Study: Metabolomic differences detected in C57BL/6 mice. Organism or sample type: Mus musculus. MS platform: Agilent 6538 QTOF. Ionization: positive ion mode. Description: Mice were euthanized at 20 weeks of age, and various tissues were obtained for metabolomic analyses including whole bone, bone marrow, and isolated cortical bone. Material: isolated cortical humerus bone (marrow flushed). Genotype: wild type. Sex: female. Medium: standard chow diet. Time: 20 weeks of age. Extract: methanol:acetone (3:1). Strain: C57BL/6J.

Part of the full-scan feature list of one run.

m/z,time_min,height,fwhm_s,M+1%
923.785,2.48,2.4e3,8,-
146.115,2.48,2.1e3,27,-
957.783,2.48,2.0e3,14,-
848.845,2.48,1.6e3,14,-
551.305,2.50,9.0e3,14,63
297.974,2.50,5.4e3,15,-
472.920,2.50,2.7e3,10,-
404.933,2.50,2.3e3,12,-
468.288,2.50,1.8e3,33,-
508.915,2.50,1.8e3,11,-
940.788,2.50,1.8e3,14,-
369.425,2.50,1.6e3,18,-
447.894,2.52,6.4e3,19,-
532.877,2.52,5.9e3,15,-
379.907,2.52,5.2e3,10,-
387.941,2.52,5.2e3,12,-
515.882,2.52,4.6e3,19,-
668.844,2.52,3.7e3,15,-
404.926,2.52,2.9e3,12,-
437.867,2.52,2.1e3,15,-
333.328,2.52,1.9e3,18,-
847.851,2.52,1.8e3,12,-
693.862,2.52,1.4e3,7,-
270.975,2.55,1.1e4,25,-
139.104,2.55,7.6e3,8,-
304.292,2.55,7.0e3,48,-
379.913,2.55,5.0e3,19,-
651.855,2.55,4.4e3,18,-
872.808,2.55,3.1e3,14,-
804.819,2.55,2.9e3,18,-
787.831,2.55,2.7e3,10,-
727.871,2.55,2.2e3,8,-
592.899,2.55,1.7e3,5,-
880.832,2.55,1.7e3,8,-
897.819,2.55,1.7e3,7,-
325.237,2.55,1.6e3,15,-
106.108,2.57,9.0e3,11,-
216.918,2.57,8.1e3,20,-
327.065,2.57,6.6e3,19,-
532.355,2.57,5.8e3,11,-
319.953,2.57,5.5e3,14,-
583.873,2.57,4.6e3,14,-
200.950,2.57,4.1e3,8,-
719.843,2.57,3.9e3,16,-
506.924,2.57,2.6e3,8,-
523.915,2.57,2.6e3,10,-
554.872,2.57,2.2e3,14,-
591.900,2.57,2.1e3,8,-
605.267,2.57,2.1e3,19,-
421.896,2.57,1.8e3,7,-
376.937,2.57,1.4e3,7,-
352.890,2.57,1.4e3,5,-
370.951,2.59,7.1e3,7,-
529.310,2.59,6.6e3,26,55
368.417,2.59,6.4e3,22,-
430.908,2.59,6.3e3,14,-
461.188,2.59,5.3e3,14,-
342.328,2.59,4.6e3,31,-
294.932,2.59,4.6e3,19,-
507.794,2.59,4.2e3,29,-
455.930,2.59,3.8e3,11,-
566.880,2.59,3.5e3,7,-
282.271,2.59,3.0e3,8,-
256.957,2.59,2.9e3,14,-
855.809,2.59,2.5e3,10,-
574.907,2.59,2.4e3,7,-
702.850,2.59,2.3e3,8,-
559.913,2.59,2.2e3,16,-
439.141,2.59,2.0e3,10,-
414.974,2.59,1.9e3,11,-
711.878,2.59,1.8e3,7,-
242.922,2.59,1.6e3,12,-
864.846,2.59,1.6e3,10,-
408.988,2.59,1.5e3,10,-
507.300,2.61,6.9e3,15,-
362.924,2.61,5.8e3,8,-
573.824,2.61,3.6e3,11,66
685.350,2.61,3.6e3,18,-
324.234,2.61,3.6e3,18,-
438.937,2.61,3.5e3,11,-
128.104,2.61,3.4e3,31,-
280.981,2.61,2.9e3,15,-
453.164,2.61,2.8e3,33,-
263.070,2.61,2.6e3,25,-
491.924,2.61,2.6e3,20,-
403.003,2.61,2.4e3,11,-
972.637,2.61,2.2e3,14,-
512.326,2.61,2.2e3,8,-
611.314,2.61,1.6e3,23,-
270.311,2.61,1.5e3,18,-
214.248,2.64,8.6e3,49,-
230.245,2.64,8.1e3,50,16
394.324,2.64,6.4e3,12,-
284.326,2.64,5.4e3,52,-
518.334,2.64,4.5e3,18,65
257.069,2.64,2.9e3,20,-
474.934,2.64,2.8e3,12,-
973.630,2.64,2.7e3,18,-
366.330,2.64,2.5e3,56,-
489.298,2.64,2.5e3,23,-
